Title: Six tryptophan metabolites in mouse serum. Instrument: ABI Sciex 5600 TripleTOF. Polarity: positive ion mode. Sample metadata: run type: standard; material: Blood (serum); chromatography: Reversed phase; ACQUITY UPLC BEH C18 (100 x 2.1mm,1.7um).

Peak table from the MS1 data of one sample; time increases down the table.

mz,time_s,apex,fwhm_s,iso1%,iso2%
285.2777,699,2.3e2,14,-,-
195.1024,699,2.2e2,21,-,-
372.1025,699,2.1e2,21,-,-
293.1372,699,2.1e2,31,-,-
117.9597,699,2.1e2,12,-,-
161.0962,699,2.0e2,26,-,-
251.1255,699,1.8e2,12,-,-
239.1638,699,1.5e2,19,-,-
207.1379,699,1.5e2,10,-,-
108.9605,699,1.4e2,31,-,-
109.9436,699,1.4e2,14,-,-
320.1642,699,1.2e2,26,-,-
121.9665,699,1.2e2,21,-,-
164.1428,699,9.7e1,14,-,-
115.0748,699,8.1e1,24,-,-
266.1530,701,1.9e2,10,-,-
227.1263,701,1.7e2,26,-,-
277.1763,701,9.2e1,26,-,-
211.1687,703,3.6e2,14,-,-
158.1533,706,1.3e3,10,-,-
499.3081,706,2.2e2,21,-,-
273.2530,706,2.2e2,19,-,-
368.2671,706,2.0e2,31,-,-
525.3607,706,2.0e2,45,-,-
301.0732,706,1.4e2,14,-,-
505.3343,706,1.2e2,26,-,-
237.1099,706,1.2e2,24,-,-
502.2926,708,5.2e2,21,43,-
172.9769,708,3.8e2,33,-,-
332.2133,708,3.5e2,21,-,-
227.0886,708,3.2e2,52,-,-
390.2509,708,3.1e2,10,-,-
387.1963,708,3.1e2,12,-,-
237.1494,708,2.7e2,19,-,-
569.3424,708,2.5e2,33,-,-
371.2024,708,2.3e2,17,-,-
81.9370,708,2.3e2,285,-,-
56.0496,708,2.1e2,21,-,-
368.1892,708,1.9e2,12,-,-
154.9664,708,1.9e2,29,-,-
487.2818,708,1.8e2,17,-,-
263.1615,708,1.6e2,83,-,-
293.8588,708,1.6e2,19,-,-
385.2204,708,1.6e2,36,-,-
215.0886,708,1.6e2,48,-,-
396.2614,708,1.5e2,33,-,-
311.1822,708,1.4e2,31,-,-
195.1377,708,1.4e2,21,-,-
481.2609,710,4.6e2,7,-,-
239.0899,710,3.0e2,14,-,-
470.3314,710,2.4e2,12,-,-
412.2874,710,2.1e2,38,-,-
321.1685,710,1.9e2,12,-,-
309.1683,710,1.6e2,21,-,-
243.8838,710,1.5e2,45,-,-
87.9360,710,1.2e2,67,-,-
279.0949,713,2.3e2,50,-,-
437.2320,713,1.4e2,21,-,-
313.2341,713,1.0e2,19,-,-
59.0493,713,6.6e1,29,-,-
427.2085,715,3.9e2,14,-,-
339.1782,715,3.4e2,43,-,-
299.1852,718,2.7e2,31,-,-
225.1481,718,2.3e2,36,-,-
484.3547,718,1.7e2,21,-,-
337.1667,720,6.1e2,10,-,-
392.2885,720,3.7e2,19,-,-
305.1586,720,3.1e2,52,-,-
425.3105,720,3.0e2,43,-,-
341.0951,720,2.8e2,7,-,-
422.2537,720,2.7e2,21,-,-
265.1763,720,2.3e2,17,-,-
350.2619,720,2.2e2,17,-,-
303.8841,720,2.2e2,105,-,-
97.9996,720,2.1e2,43,-,-
130.1587,720,1.1e2,21,-,-
345.1785,722,1.6e2,10,-,-
185.1533,722,1.0e2,31,-,-
281.0503,725,7.1e2,17,-,-
453.3057,725,2.5e2,24,-,-
548.2762,725,2.3e2,14,-,-
223.1313,725,1.3e2,36,-,-
790.5524,727,6.5e2,14,-,-
471.2355,727,3.6e2,40,-,-
261.1325,727,3.1e2,24,-,-
475.2886,727,2.8e2,40,-,-
309.1652,727,2.4e2,17,-,-
512.3440,727,2.0e2,26,-,-
295.1528,727,1.6e2,33,-,-
352.2372,727,1.5e2,40,-,-
385.1853,727,1.5e2,14,-,-
316.1789,727,1.4e2,29,-,-
277.1773,727,1.1e2,21,-,-
406.7521,729,4.6e2,14,-,-
184.0577,729,4.2e2,43,-,-
173.0784,729,3.9e2,21,-,-
341.1930,729,3.0e2,21,-,-
353.2317,729,3.0e2,19,-,-
414.2686,729,2.9e2,24,-,-
395.2631,729,2.6e2,36,-,-
253.1808,729,2.6e2,48,-,-
125.0937,729,2.4e2,24,-,-
214.1804,729,2.2e2,17,-,-
410.2803,729,2.1e2,19,-,-
313.1410,729,2.0e2,38,-,-
123.0977,729,1.7e2,36,-,-
308.2077,732,2.9e2,33,-,-
373.1832,732,2.0e2,67,-,-
287.1493,734,7.8e2,10,-,-
113.0592,734,5.9e2,17,-,-
426.3081,734,3.8e2,36,-,-
545.3441,734,2.6e2,14,-,-
125.9617,734,1.5e2,24,-,-
304.1749,737,1.3e3,17,-,-
332.2076,737,1.2e3,14,-,-
431.2616,737,4.9e2,69,-,-
371.1015,737,3.7e2,93,-,-
595.2586,737,2.6e2,29,-,-
402.7705,737,1.7e2,36,-,-
348.2019,739,1.2e3,14,38,-
149.0231,739,1.0e3,12,-,-
391.2107,739,2.4e2,12,-,-
368.2693,739,2.4e2,17,-,-
249.1476,739,2.3e2,36,-,-
327.1795,739,2.3e2,45,-,-
351.1807,739,2.2e2,14,-,-
211.0935,739,1.9e2,26,-,-
217.1051,741,4.2e2,81,-,-
100.9564,741,3.4e2,59,-,-
195.1014,741,2.9e2,29,-,-
244.1909,741,2.8e2,59,-,-
396.2627,741,2.6e2,21,-,-
273.2574,741,2.5e2,17,-,-
480.2802,744,1.4e3,38,37,-
521.3442,744,1.2e3,12,-,-
503.2950,744,8.8e2,10,-,-
497.3414,744,4.2e2,21,-,-
393.2979,744,3.8e2,24,-,-
381.1875,744,3.7e2,26,-,-
427.2537,744,3.3e2,21,-,-
402.7779,744,3.0e2,17,-,-
99.9686,744,2.9e2,43,-,-
249.1853,744,2.7e2,52,-,-
445.2764,744,2.3e2,59,-,-
199.1692,744,1.9e2,24,-,-
351.2136,746,7.1e2,26,-,-
872.5487,746,5.2e2,12,-,-
489.3059,746,4.4e2,12,-,-
233.1142,746,3.5e2,48,-,-
279.1579,746,3.0e2,36,-,-
136.1122,746,2.2e2,43,-,-
197.1530,746,1.8e2,38,-,-
239.1633,748,3.5e2,26,-,-
384.3742,748,2.4e2,29,-,-
385.3465,753,5.7e2,14,-,-
341.1568,753,4.9e2,38,-,-
368.1846,753,4.4e2,19,-,-
299.1827,753,3.5e2,24,-,-
357.1880,753,3.2e2,59,-,-
277.1793,756,4.5e2,33,-,-
387.2357,756,4.1e2,62,-,-
295.1891,756,3.0e2,36,-,-
876.4957,756,2.4e2,17,-,-
293.2040,758,4.9e2,33,-,-
880.4771,760,7.7e2,26,-,-
406.7460,760,4.9e2,19,-,-
221.1516,760,3.2e2,29,-,-
329.0050,763,1.4e3,10,-,-
311.1848,763,1.3e3,17,-,-
333.1664,763,8.3e2,12,-,-
875.4945,763,5.1e2,19,-,-
361.1651,763,4.5e2,26,-,-
650.4061,763,4.4e2,17,-,-
797.5279,763,4.1e2,17,-,-
384.3708,763,3.2e2,21,-,-
299.1494,763,3.1e2,12,-,-
351.2149,765,7.5e2,24,-,-
780.0942,765,5.1e2,17,-,-
594.3781,765,4.9e2,29,-,-
475.2910,765,4.6e2,24,-,-
399.7655,765,4.4e2,29,-,-
343.1715,765,4.2e2,74,-,-
368.1816,765,4.0e2,26,-,-
842.5163,765,3.7e2,29,-,-
849.5406,767,8.2e2,26,-,-
373.2200,767,7.9e2,74,-,-
333.2056,767,5.0e2,33,-,-
323.1837,767,4.8e2,40,-,-
339.2147,767,4.0e2,12,-,-
847.5475,767,3.8e2,12,-,-
150.1275,767,3.3e2,36,-,-
369.2252,770,8.0e2,57,-,-
881.4816,770,5.3e2,24,-,-
193.1578,770,4.1e2,14,-,-
798.5396,772,8.8e2,19,61,-
383.3669,772,8.1e2,78,-,-
419.2472,772,7.4e2,26,-,-
821.5265,772,5.2e2,21,-,-
313.1419,772,4.7e2,31,-,-
425.3104,772,4.4e2,29,-,-
